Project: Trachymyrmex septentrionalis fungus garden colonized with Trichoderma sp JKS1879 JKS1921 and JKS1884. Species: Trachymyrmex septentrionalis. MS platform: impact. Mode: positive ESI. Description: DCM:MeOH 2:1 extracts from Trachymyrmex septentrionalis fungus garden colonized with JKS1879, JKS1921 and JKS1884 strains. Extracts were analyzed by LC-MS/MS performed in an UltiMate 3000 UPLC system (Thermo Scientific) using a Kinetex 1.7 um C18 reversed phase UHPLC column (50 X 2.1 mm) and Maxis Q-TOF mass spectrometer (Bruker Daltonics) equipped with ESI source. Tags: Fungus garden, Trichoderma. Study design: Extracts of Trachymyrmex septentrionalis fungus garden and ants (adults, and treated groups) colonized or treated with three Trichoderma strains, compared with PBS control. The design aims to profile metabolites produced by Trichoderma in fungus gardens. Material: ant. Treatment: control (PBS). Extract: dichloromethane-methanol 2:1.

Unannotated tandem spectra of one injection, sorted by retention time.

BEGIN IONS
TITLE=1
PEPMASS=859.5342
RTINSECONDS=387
482.296 100
612.406 58
695.411 55
381.248 33
839.535 30
383.228 28
483.300 27
397.242 26
608.374 26
284.161 24
296.196 22
696.412 20
613.408 20
794.477 19
523.322 18
509.308 16
840.539 15
468.279 14
END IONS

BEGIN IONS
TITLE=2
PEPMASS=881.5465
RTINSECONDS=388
498.292 100
512.309 93
413.240 60
626.422 56
725.422 50
399.222 41
300.156 37
381.250 34
499.298 33
612.407 32
296.195 28
853.554 27
608.379 25
739.436 24
634.390 23
513.309 23
523.323 22
711.409 20
END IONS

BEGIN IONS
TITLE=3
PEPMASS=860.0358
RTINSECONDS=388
482.297 100
612.408 94
468.281 89
695.410 80
383.228 63
296.197 52
696.411 51
381.247 45
613.407 43
608.370 38
839.532 36
523.323 29
509.307 28
794.472 27
397.245 26
284.160 24
469.287 22
382.252 22
END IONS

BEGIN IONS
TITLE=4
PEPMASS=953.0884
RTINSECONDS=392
768.500 100
769.503 45
738.415 30
440.250 25
653.362 19
355.197 13
739.419 12
851.501 12
770.505 10
654.366 7
523.324 6
852.506 6
441.255 6
374.239 5
282.180 5
651.387 4
568.309 4
395.267 4
END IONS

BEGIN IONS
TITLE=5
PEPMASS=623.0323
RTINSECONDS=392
540.006 100
623.033 97
477.989 39
558.017 33
393.970 22
475.994 22
455.987 20
324.228 15
211.145 14
415.973 14
413.975 13
331.953 13
541.008 10
351.960 9
289.944 7
457.984 7
409.281 7
395.967 5
END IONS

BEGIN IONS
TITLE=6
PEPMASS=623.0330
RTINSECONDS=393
623.034 100
540.006 96
477.988 38
558.017 27
475.994 22
393.970 21
455.989 16
413.978 14
415.971 14
331.952 11
541.009 11
351.959 8
324.226 7
211.145 7
457.984 6
289.943 6
287.947 5
353.953 5
END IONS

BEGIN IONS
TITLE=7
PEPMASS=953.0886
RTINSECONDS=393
768.499 100
769.500 45
738.415 41
440.251 37
653.361 29
355.199 22
851.499 16
739.418 14
770.510 12
523.324 11
654.364 10
441.253 9
395.262 9
374.238 8
282.179 7
852.499 6
568.302 6
270.146 6
END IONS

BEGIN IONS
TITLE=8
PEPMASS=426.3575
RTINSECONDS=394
426.355 100
324.328 40
144.103 26
325.328 16
265.251 16
145.104 14
266.258 13
153.172 13
424.479 12
131.092 11
155.090 11
410.437 11
143.090 10
162.133 9
105.073 9
163.150 9
149.061 8
247.245 8
END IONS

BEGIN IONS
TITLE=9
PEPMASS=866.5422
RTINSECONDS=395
496.312 100
612.407 67
397.244 53
284.160 36
709.426 33
381.249 27
497.313 27
608.375 25
839.535 24
523.325 19
613.410 18
482.294 16
296.197 16
398.245 16
625.370 13
808.497 13
710.428 13
509.306 12
END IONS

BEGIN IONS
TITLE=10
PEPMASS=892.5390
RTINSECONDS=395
512.307 100
413.239 67
634.388 56
300.156 46
725.420 41
513.311 31
498.293 29
875.530 29
296.196 25
612.408 24
414.241 17
635.399 16
876.548 15
648.405 13
726.416 13
824.486 12
301.155 11
282.145 11
END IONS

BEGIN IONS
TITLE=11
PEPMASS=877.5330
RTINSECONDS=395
512.307 100
612.406 89
413.239 62
381.249 60
498.292 59
725.421 52
296.197 51
496.311 49
300.152 42
853.548 35
626.424 32
711.406 31
509.306 31
397.243 29
622.388 27
709.426 24
537.337 23
613.410 23
END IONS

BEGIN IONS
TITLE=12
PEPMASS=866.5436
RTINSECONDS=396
496.311 100
612.406 74
397.243 64
482.297 63
284.160 49
709.423 49
381.249 41
497.312 38
383.227 31
608.373 30
839.539 29
296.198 27
523.323 24
509.305 22
613.412 21
710.431 20
270.145 20
398.245 19
END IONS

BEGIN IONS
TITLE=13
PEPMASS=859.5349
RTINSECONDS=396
482.297 100
612.409 40
709.418 38
397.239 37
296.195 33
381.248 33
284.160 31
483.301 28
594.360 27
613.415 22
710.428 19
808.492 19
825.525 19
722.419 15
383.227 15
398.240 15
509.306 15
778.475 12
END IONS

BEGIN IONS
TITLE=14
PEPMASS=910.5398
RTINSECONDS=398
910.538 100
512.309 72
513.312 33
413.241 25
648.395 19
739.436 18
300.155 17
875.539 17
414.243 14
908.034 13
649.408 12
907.543 12
908.549 11
876.539 11
740.436 11
838.494 10
644.010 10
296.196 8
END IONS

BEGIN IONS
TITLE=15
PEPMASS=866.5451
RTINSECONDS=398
482.296 100
612.406 56
709.423 56
397.244 51
284.161 40
839.536 31
608.377 29
710.432 28
483.300 28
381.249 24
412.253 18
808.496 17
613.412 16
523.323 15
840.536 13
296.196 13
509.307 13
398.244 10
END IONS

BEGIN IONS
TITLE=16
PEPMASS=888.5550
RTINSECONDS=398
512.307 100
413.238 55
739.435 37
626.422 37
300.155 35
513.310 28
498.292 26
381.248 23
853.551 22
608.374 20
612.407 17
725.420 16
296.197 16
627.423 15
414.243 14
740.441 14
523.324 13
634.390 13
END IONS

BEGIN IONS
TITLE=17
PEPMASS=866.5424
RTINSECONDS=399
482.296 100
709.423 57
612.406 53
397.243 49
284.161 39
483.298 29
839.536 28
381.248 28
608.377 24
710.428 22
523.323 17
613.410 17
412.255 17
808.494 15
296.197 14
398.247 14
840.539 12
736.435 11
END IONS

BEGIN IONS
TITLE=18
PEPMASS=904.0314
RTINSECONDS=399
904.031 100
498.291 47
413.240 35
725.418 29
634.391 26
875.529 24
512.303 21
499.295 19
300.154 17
876.535 16
635.391 13
901.022 12
824.490 11
726.421 10
513.309 9
901.529 9
739.438 8
612.405 8
END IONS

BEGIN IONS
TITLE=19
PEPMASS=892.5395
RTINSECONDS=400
498.291 100
413.239 89
512.307 87
725.422 73
300.155 60
634.388 41
513.313 39
626.423 39
726.424 34
381.248 32
875.531 28
414.241 25
296.195 23
824.490 22
499.293 22
627.427 22
612.406 21
622.395 19
END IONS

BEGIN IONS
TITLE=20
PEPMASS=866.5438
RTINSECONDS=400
482.297 100
709.425 50
397.243 50
612.405 49
381.249 45
284.159 35
483.301 27
839.531 26
710.421 23
296.194 22
608.378 21
613.411 18
808.492 16
398.247 16
412.254 13
509.309 12
523.320 11
840.531 11
END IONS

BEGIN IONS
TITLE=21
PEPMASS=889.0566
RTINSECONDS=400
512.306 100
413.238 56
626.423 54
725.420 44
513.309 27
300.156 27
622.394 25
381.249 23
627.424 22
867.569 19
726.423 17
296.196 16
498.293 15
824.485 15
612.407 12
537.341 12
868.572 11
509.310 10
END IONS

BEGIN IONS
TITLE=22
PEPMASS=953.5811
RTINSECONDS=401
769.483 100
770.486 48
738.414 38
440.248 37
653.362 31
355.197 19
490.326 19
739.422 16
771.487 14
851.496 12
654.367 10
488.309 9
441.250 9
395.265 8
270.147 8
282.183 7
523.323 7
375.223 7
END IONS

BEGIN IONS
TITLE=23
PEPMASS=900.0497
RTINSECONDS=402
512.306 100
413.237 78
300.155 41
648.406 40
513.311 31
498.290 21
414.241 20
875.530 19
725.415 16
626.431 16
740.436 15
649.419 14
739.434 14
296.196 14
381.250 14
634.388 12
640.375 12
301.158 11
END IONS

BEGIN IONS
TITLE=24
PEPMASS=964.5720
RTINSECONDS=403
791.467 100
792.466 46
738.414 41
440.248 32
355.196 25
769.482 24
653.367 22
739.417 14
851.504 12
654.363 10
793.466 10
770.489 9
270.144 7
441.252 7
852.510 7
568.307 6
282.181 6
375.227 4
END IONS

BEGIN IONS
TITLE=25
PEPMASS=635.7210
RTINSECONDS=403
355.199 100
270.145 86
282.182 79
299.169 52
440.253 48
199.108 43
197.129 36
184.076 23
356.203 23
395.265 23
384.224 19
283.184 14
242.152 14
271.146 14
229.154 13
169.136 13
357.213 12
327.201 11
END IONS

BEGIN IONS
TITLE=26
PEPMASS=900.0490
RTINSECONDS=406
498.292 100
512.309 73
413.241 60
725.417 53
300.155 52
889.549 37
739.434 29
648.407 29
499.296 27
296.194 26
381.251 22
726.418 22
634.393 21
890.551 19
513.308 19
626.424 17
875.536 16
282.143 16
END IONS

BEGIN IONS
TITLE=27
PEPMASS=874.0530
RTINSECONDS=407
496.312 100
397.243 56
612.408 41
284.161 39
497.316 33
723.443 31
381.249 22
608.378 21
482.296 20
523.324 18
839.539 18
613.410 17
398.247 15
724.442 14
412.254 14
509.307 13
296.196 11
822.513 11
END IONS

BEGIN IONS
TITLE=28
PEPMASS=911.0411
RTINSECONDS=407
911.042 100
512.307 55
413.237 25
634.389 24
739.444 18
875.542 18
300.155 17
513.310 14
740.440 13
908.042 11
907.539 7
876.521 7
282.144 7
908.529 7
414.245 7
635.389 6
648.409 6
498.301 6
END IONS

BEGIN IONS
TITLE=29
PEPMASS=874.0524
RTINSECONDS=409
496.312 100
397.246 73
612.407 54
284.161 47
723.436 32
381.248 30
497.317 27
482.292 27
839.538 26
412.251 22
613.418 21
608.373 18
296.197 18
509.314 18
398.244 18
724.437 16
523.328 15
822.506 13
END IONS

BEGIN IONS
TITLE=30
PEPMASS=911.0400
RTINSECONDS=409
512.306 100
911.036 60
300.156 37
413.231 34
739.433 32
513.305 30
634.396 20
726.422 14
211.143 13
876.543 12
740.431 12
296.195 12
889.545 9
290.206 9
301.153 9
242.145 9
232.171 8
640.364 8
END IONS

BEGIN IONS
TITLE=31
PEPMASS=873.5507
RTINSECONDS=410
482.296 100
284.161 82
626.424 78
397.245 68
695.408 61
381.251 52
496.312 48
296.196 46
622.391 41
612.408 38
509.311 29
627.430 27
537.341 26
610.358 26
398.244 26
483.296 26
750.447 22
867.572 21
END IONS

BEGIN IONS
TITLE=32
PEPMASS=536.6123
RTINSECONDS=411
536.612 100
340.318 25
283.260 10
184.076 9
284.334 7
123.121 7
366.335 3
102.097 3
283.224 2
104.108 2
534.609 2
534.584 2
125.003 2
475.252 2
168.072 1
285.350 1
271.110 1
204.030 1
END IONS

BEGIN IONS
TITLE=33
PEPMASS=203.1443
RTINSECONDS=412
107.054 100
135.084 31
133.067 23
148.090 8
108.058 8
188.044 6
175.116 5
136.088 5
107.081 4
120.060 4
121.064 4
184.996 4
144.065 4
194.127 4
131.982 3
120.037 3
135.121 3
201.210 3
END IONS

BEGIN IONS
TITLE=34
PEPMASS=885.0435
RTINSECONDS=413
512.313 100
413.239 90
725.418 80
300.154 79
381.248 69
626.419 52
498.301 50
612.404 48
296.196 43
496.314 38
726.434 35
414.240 35
867.576 33
622.392 30
613.414 29
327.200 28
627.428 28
284.158 27
END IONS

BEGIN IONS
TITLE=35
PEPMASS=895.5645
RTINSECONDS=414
512.309 100
413.237 59
739.437 51
626.424 48
513.310 38
300.153 33
867.578 28
627.426 22
381.249 21
622.396 17
740.440 17
414.240 17
296.194 15
498.290 15
426.268 13
509.304 13
868.575 12
750.453 11
END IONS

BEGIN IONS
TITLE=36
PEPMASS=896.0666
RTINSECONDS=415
512.308 100
626.424 45
413.239 43
739.436 36
513.311 29
300.155 26
627.426 21
381.247 20
867.568 17
622.393 17
740.441 15
296.197 13
537.338 11
414.243 11
868.574 10
838.502 10
509.307 10
426.269 9
END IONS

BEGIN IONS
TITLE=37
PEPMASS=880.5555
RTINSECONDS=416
496.312 100
397.244 64
723.440 38
626.424 32
284.161 31
497.314 29
296.196 21
381.248 19
608.379 17
523.326 17
412.259 16
398.247 15
736.442 14
509.310 12
612.408 12
511.321 12
853.550 12
639.378 11
END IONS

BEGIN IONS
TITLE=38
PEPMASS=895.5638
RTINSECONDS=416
512.306 100
413.238 52
739.444 40
626.423 38
381.250 32
622.393 30
513.310 28
300.157 26
627.426 16
296.196 16
740.433 14
640.360 14
414.245 13
426.272 13
867.584 13
838.504 11
868.568 11
537.337 11
END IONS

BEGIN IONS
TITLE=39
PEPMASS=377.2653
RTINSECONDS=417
157.104 100
159.117 14
142.086 12
158.110 10
155.092 8
211.146 8
183.118 7
195.122 6
160.114 6
173.131 6
128.065 6
163.147 5
249.171 5
377.270 5
185.134 5
252.182 5
279.218 4
169.108 4
END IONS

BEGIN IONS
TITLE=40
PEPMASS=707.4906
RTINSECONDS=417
707.495 100
184.073 12
705.469 2
185.076 2
203.075 2
286.090 2
355.216 2
145.050 2
284.331 2
176.002 2
409.317 2
203.058 2
203.176 2
234.224 2
205.081 2
122.066 2
339.293 2
220.151 2
END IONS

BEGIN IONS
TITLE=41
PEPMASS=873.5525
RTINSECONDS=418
482.296 100
397.244 62
709.423 58
612.408 56
284.160 40
483.297 29
613.407 27
381.247 27
622.393 24
537.339 20
710.431 19
853.550 19
296.195 19
509.306 17
854.559 14
808.496 14
610.352 12
426.274 12
END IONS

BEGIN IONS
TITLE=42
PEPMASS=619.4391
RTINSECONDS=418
540.006 100
619.440 86
477.988 35
558.016 35
393.969 22
475.993 18
455.986 17
415.972 15
413.977 12
331.954 10
351.959 9
541.010 7
289.943 6
457.983 6
395.965 4
478.985 4
353.960 4
329.956 4
END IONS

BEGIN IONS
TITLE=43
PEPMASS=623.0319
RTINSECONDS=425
623.031 100
540.005 92
477.988 39
558.016 32
393.970 18
455.986 18
475.992 16
413.974 14
415.972 11
541.010 11
331.953 9
351.958 7
457.980 5
395.966 5
478.987 5
329.955 4
353.956 4
291.937 4
END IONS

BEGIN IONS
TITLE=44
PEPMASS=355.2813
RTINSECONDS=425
355.279 100
338.377 34
339.379 14
296.331 7
184.070 7
298.348 5
117.077 5
303.193 5
247.210 5
101.127 4
159.081 4
243.118 4
121.104 4
267.137 4
283.332 4
133.101 4
149.103 4
172.080 4
END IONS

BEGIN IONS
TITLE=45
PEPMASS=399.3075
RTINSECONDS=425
399.306 100
311.295 25
287.174 8
245.194 8
204.131 7
184.078 7
297.305 7
111.120 7
379.330 6
296.297 6
189.082 6
276.080 5
309.118 5
384.323 5
141.017 5
175.153 5
END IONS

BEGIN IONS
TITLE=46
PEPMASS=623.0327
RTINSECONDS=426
540.005 100
623.032 88
477.988 39
558.016 34
393.969 24
475.993 24
455.987 19
413.976 15
331.953 13
415.971 12
541.007 10
351.961 7
457.981 7
311.947 6
289.943 5
353.955 5
290.928 5
287.946 5
END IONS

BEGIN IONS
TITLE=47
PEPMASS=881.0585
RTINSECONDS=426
496.312 100
397.243 45
284.160 43
612.404 41
723.437 35
497.314 33
381.249 28
613.408 20
853.549 20
296.196 16
398.248 16
724.439 15
854.553 15
537.337 14
622.395 13
426.271 10
653.389 9
623.395 9
END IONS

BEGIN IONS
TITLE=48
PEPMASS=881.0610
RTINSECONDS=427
496.316 100
397.241 70
284.162 60
497.316 43
723.436 41
296.193 37
612.408 37
381.244 32
622.390 25
509.310 20
426.271 20
853.555 19
613.412 18
724.438 16
327.198 15
537.340 15
398.247 12
653.401 11
END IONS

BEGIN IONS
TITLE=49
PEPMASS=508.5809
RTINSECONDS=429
508.579 100
284.329 2
184.075 2
142.032 2
198.085 1
247.986 1
493.104 1
505.293 1
256.302 1
248.164 1
284.298 1
211.130 1
452.316 1
467.306 1
363.309 1
351.797 1
323.265 1
283.269 1
END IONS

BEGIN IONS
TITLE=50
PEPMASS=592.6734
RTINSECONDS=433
592.674 100
184.074 21
173.131 3
422.217 2
340.403 2
576.604 2
590.659 2
589.431 2
297.150 2
262.099 2
534.330 2
284.342 2
148.117 2
231.208 2
311.189 2
255.153 1
324.318 1
336.186 1
END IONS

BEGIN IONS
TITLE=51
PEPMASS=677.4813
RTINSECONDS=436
677.481 100
184.074 70
495.403 2
660.696 2
185.074 2
233.074 1
151.117 1
255.214 1
234.237 1
256.129 1
END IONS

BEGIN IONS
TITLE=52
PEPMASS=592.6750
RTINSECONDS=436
592.677 100
184.074 10
284.333 4
590.663 3
331.217 3
211.146 2
186.079 2
126.062 2
161.100 2
188.149 2
250.066 2
407.993 2
191.112 2
430.356 2
139.062 2
171.120 2
296.179 2
137.133 2
END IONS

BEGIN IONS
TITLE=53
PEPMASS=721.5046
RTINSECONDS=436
184.076 100
721.507 53
337.274 32
204.088 11
313.272 6
308.296 6
185.077 6
263.239 5
355.203 4
123.122 4
162.076 4
247.237 4
148.115 3
631.382 3
326.858 3
251.091 3
303.261 3
135.126 3
END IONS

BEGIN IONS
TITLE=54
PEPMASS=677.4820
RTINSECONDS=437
184.075 100
677.482 69
495.403 17
185.081 10
288.118 5
192.171 4
235.136 3
348.285 3
199.105 3
340.316 3
119.092 3
206.190 3
265.125 3
299.071 3
254.151 3
395.346 3
244.151 2
305.268 2
END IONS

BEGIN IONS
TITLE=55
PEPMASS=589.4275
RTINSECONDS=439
589.425 100
411.358 2
558.011 2
133.090 1
311.124 1
288.209 1
221.116 1
206.025 1
587.393 1
418.280 1
148.123 1
174.018 1
175.153 1
126.059 1
187.020 1
243.061 1
208.211 1
306.241 1
END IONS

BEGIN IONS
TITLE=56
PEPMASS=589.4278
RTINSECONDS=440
589.430 100
411.364 28
412.363 9
284.326 7
231.101 6
559.017 5
151.082 5
230.950 5
309.339 5
352.913 4
137.139 4
107.093 4
293.224 4
317.112 4
423.331 4
183.123 4
279.155 4
111.123 4
END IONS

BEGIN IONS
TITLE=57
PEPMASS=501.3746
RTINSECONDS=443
501.378 100
206.194 29
207.190 10
413.009 9
283.264 8
147.083 7
179.073 7
195.091 6
334.164 6
101.072 6
217.036 6
199.062 5
257.146 5
309.015 5
180.072 5
352.274 5
END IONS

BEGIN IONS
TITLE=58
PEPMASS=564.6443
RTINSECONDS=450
564.641 100
310.312 2
420.368 2
256.303 2
208.039 1
268.296 1
340.387 1
562.627 1
118.125 1
245.216 1
284.325 1
283.274 1
157.034 1
429.297 1
368.350 1
311.288 1
215.113 1
202.106 1
END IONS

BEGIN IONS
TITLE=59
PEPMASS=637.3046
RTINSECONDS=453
581.242 100
393.085 59
337.023 55
525.178 52
582.245 27
637.305 18
147.120 13
526.183 13
469.118 13
239.047 9
394.089 7
338.026 7
583.250 5
295.111 4
227.046 3
527.184 2
470.120 2
189.165 2
END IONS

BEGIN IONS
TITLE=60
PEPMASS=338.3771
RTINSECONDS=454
338.376 100
184.069 14
282.109 7
336.334 7
226.127 6
296.146 6
164.933 6
282.316 6
270.332 6
284.324 6
174.963 6
336.267 5
133.065 5
334.328 5
195.098 5
181.171 5
224.123 5
209.081 4
END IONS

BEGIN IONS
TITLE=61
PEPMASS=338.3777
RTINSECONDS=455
338.378 100
224.130 10
184.073 9
336.205 6
195.096 6
203.029 5
336.240 4
125.135 4
172.074 4
191.035 4
202.117 3
241.119 3
109.067 3
208.211 3
263.206 3
270.309 3
226.875 3
END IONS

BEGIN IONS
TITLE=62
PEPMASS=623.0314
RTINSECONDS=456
540.005 100
623.033 98
477.989 37
558.017 31
475.993 24
393.970 22
455.988 20
415.972 16
541.010 11
413.978 10
331.954 10
289.944 6
457.982 6
481.422 6
478.990 5
351.958 5
287.948 5
353.955 5
END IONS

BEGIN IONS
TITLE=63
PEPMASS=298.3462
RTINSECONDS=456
298.345 100
135.083 12
235.174 12
213.116 10
164.864 7
296.293 7
145.079 6
238.259 6
239.102 6
177.090 6
202.155 5
149.141 5
140.145 5
296.326 5
217.044 5
END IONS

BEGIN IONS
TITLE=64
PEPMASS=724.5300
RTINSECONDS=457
184.075 100
337.275 76
540.469 75
541.485 30
338.276 29
664.457 28
146.986 24
665.476 16
388.260 16
339.286 14
208.206 11
666.411 9
126.058 9
206.188 9
186.078 8
131.089 8
290.291 8
121.103 8
END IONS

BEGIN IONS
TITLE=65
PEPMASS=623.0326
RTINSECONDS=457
540.006 100
623.032 93
477.988 34
558.016 33
393.971 23
475.994 21
455.988 18
415.971 13
541.008 12
413.977 12
331.954 12
351.959 9
289.944 7
291.940 6
457.981 6
559.019 5
353.954 5
395.964 5
END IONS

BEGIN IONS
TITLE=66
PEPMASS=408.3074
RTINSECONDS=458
250.179 100
266.174 35
178.125 22
164.104 21
206.155 15
150.090 13
248.164 12
251.183 11
221.172 10
136.074 10
122.061 8
192.138 7
267.182 7
206.125 6
194.114 5
108.048 5
366.167 5
200.246 4
END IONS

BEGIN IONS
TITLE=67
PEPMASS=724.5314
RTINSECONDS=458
337.272 100
184.075 50
540.472 48
664.462 16
208.205 14
338.277 13
541.482 12
665.467 12
146.986 11
204.093 11
339.287 8
109.106 7
290.284 7
135.121 6
250.179 6
542.478 6
388.259 5
95.089 5
END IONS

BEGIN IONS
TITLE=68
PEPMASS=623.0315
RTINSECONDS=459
540.006 100
623.031 97
477.989 42
558.017 34
393.969 23
475.993 22
455.988 20
415.973 15
413.976 15
331.953 13
541.007 11
351.960 8
289.942 8
353.956 5
287.948 5
457.983 5
291.938 5
309.951 5
END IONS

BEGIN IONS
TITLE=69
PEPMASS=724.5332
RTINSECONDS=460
337.273 100
540.475 74
184.073 65
664.469 38
338.276 32
541.478 26
146.984 24
339.289 15
388.266 14
312.364 11
185.074 10
413.248 10
204.088 9
665.471 8
138.062 7
121.106 7
306.277 7
175.153 7
END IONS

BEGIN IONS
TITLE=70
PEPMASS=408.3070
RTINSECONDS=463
250.178 100
178.120 37
206.155 30
164.107 28
192.138 20
150.093 15
108.044 13
220.172 12
179.128 10
137.085 10
251.181 8
165.111 7
136.078 7
193.130 7
221.177 6
207.165 6
159.120 6
177.089 5
END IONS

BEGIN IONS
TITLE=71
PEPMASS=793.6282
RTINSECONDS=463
250.178 100
221.176 64
266.173 16
184.075 15
251.183 13
220.169 10
206.155 9
178.122 8
164.106 8
222.181 8
248.163 7
192.139 7
150.091 4
362.309 4
236.165 4
108.049 4
294.167 4
267.176 4
END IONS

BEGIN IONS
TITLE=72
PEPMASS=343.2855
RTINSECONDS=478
184.076 100
208.208 56
185.077 14
206.192 10
125.003 7
209.207 5
341.396 4
312.331 4
298.319 4
340.391 3
236.241 3
207.197 2
280.298 2
314.342 2
107.089 2
END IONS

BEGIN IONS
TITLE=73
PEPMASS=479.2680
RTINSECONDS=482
479.265 100
228.266 30
284.328 27
97.108 18
256.294 14
200.164 11
182.190 11
189.132 9
309.290 9
111.115 9
189.160 9
226.253 9
247.200 9
137.112 9
113.037 9
172.216 8
256.246 8
343.215 8
END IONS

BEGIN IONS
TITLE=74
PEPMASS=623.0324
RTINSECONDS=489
623.034 100
540.007 97
477.988 39
558.017 33
475.992 20
393.971 19
455.987 19
620.706 18
541.010 15
413.979 13
415.973 13
331.954 11
351.961 8
289.942 6
457.982 6
373.964 5
311.950 4
395.967 4
END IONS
